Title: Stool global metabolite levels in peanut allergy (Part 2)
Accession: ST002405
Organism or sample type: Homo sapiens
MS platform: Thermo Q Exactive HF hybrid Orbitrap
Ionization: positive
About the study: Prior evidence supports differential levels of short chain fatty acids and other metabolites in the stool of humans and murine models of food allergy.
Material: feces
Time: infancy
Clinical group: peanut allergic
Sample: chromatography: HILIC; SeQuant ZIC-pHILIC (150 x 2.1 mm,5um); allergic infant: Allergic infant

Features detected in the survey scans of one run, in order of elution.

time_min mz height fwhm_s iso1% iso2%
20.32 175.1193 5.3e7 32 7 -
20.40 185.1275 1.5e7 30 0 -
20.67 214.1301 1.4e7 32 7 -
20.84 244.1408 8.9e6 34 5 -
20.98 271.1516 3.8e6 34 3 -
20.98 189.1349 2.0e6 23 3 -
21.95 132.1134 1.6e7 39 5 -
21.95 139.0181 3.8e6 414 - -
22.12 147.5875 1.1e6 48 - -
22.39 144.0811 2.5e6 139 - -
22.41 161.1076 2.2e6 133 - -
22.99 145.1086 2.5e6 37 - -
23.08 221.1499 1.3e6 222 - -
23.45 188.1760 3.1e6 349 - -
26.35 106.9721 2.1e6 27 - -
26.39 128.9538 2.9e7 24 - -
26.39 168.9462 7.4e6 23 0 -
26.39 234.9181 1.8e6 19 1 -
26.47 86.0972 1.3e6 347 - -
26.55 116.0823 1.8e6 45 - -
26.58 103.1236 1.7e6 331 2 -
27.47 144.9277 1.3e6 17 - -
27.80 78.9565 1.6e6 50 - -
27.83 94.9303 2.3e7 27 - -
27.83 176.8756 1.9e7 24 0 23
27.83 160.9016 5.3e6 36 - -
27.83 138.9197 2.5e6 27 - -
27.83 250.0512 2.0e6 40 - -
27.83 79.9905 1.6e6 25 1 7
27.85 96.9283 3.7e6 27 - -
28.37 144.9277 1.1e6 30 - -
